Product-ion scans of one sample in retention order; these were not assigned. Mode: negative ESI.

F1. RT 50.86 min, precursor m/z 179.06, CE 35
70.9610 10
88.8815 50
113.0363 15
118.8868 18
123.1598 7
125.0516 10
131.0580 4
132.9225 6
134.8917 100
143.1098 37
149.0541 27
150.8616 16
161.0738 40
163.0745 6

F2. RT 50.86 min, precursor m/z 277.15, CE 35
142.9052 1
160.9967 1
165.1278 5
187.0793 2
199.0918 10
215.0903 21
217.0795 2
223.2427 1
230.9854 5
233.0748 9
241.1048 11
243.2247 2
259.1602 100
261.2766 1

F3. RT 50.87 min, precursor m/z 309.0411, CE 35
143.0639 2
178.9647 2
201.0625 1
202.0704 2
227.1160 25
229.1534 100
230.0214 7
245.1149 10
247.1011 4
263.1478 18
265.0526 4
273.0690 1
289.0815 1
291.0624 6

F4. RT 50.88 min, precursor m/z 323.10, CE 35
97.0878 19
101.0366 24
143.0241 15
160.9826 49
233.0048 38
251.1183 18
255.0902 20
277.1101 100
279.2293 58
284.8605 16
287.0058 16
287.9479 16
295.1339 16
305.0831 86

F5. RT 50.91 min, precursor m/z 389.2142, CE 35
112.8818 10
156.9300 6
215.2356 14
259.2413 8
294.0203 6
297.1505 6
335.2800 16
343.1273 35
344.9819 13
347.1256 7
352.1331 6
353.3106 16
371.2679 100
371.9001 18

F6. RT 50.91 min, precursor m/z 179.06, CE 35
88.9078 37
94.8899 6
112.9808 39
118.9285 30
130.9671 20
135.0144 100
137.0624 16
143.0539 54
148.9774 17
151.1463 16
153.1800 3
160.8811 21
164.1457 17

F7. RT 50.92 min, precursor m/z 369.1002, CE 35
289.1393 1
293.1849 1
307.0576 1
311.3389 1
323.1924 100
331.3243 2
333.1816 6
350.2306 1
351.2694 8

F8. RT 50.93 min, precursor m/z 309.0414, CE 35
199.0690 1
227.0973 23
229.1668 100
230.0570 5
235.1576 1
245.0789 12
263.1646 11
265.0402 2
273.1884 2
291.1559 4
295.2321 1

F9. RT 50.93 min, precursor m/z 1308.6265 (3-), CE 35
1079.3794 2
1117.4972 3
1203.6417 2
1230.0897 3
1236.2793 6
1290.9966 2
1593.4943 4
1594.3868 2
1641.8114 4
1642.4520 4
1782.7772 2
1805.6564 3
1806.3124 3
1995.3790 100

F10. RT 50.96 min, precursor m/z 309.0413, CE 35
227.1168 19
229.1056 100
230.1921 4
245.2255 16
263.0825 7
265.0710 1
291.0397 4
303.9697 1

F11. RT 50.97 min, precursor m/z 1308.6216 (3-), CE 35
1123.0543 49
1197.3015 53
1198.0305 56
1203.7728 74
1209.4663 76
1230.2039 45
1235.9138 51
1291.0518 47
1593.9216 79
1628.0802 44
1641.7974 100
1642.5602 58
1685.8484 40
1805.4269 42

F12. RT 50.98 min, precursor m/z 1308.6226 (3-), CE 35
1079.1138 33
1110.8164 40
1203.4525 76
1209.3816 50
1230.0818 37
1236.1567 58
1241.8938 37
1492.9198 62
1642.1864 100
1673.4779 34
1685.3041 49
1783.3959 74
1792.1979 97
1805.5223 86

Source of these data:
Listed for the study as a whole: food metagenome, blank sample
Acquired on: LTQ-FT (Thermo Fisher Scientific)
This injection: food: Liquid milk; organism: food metagenome
Data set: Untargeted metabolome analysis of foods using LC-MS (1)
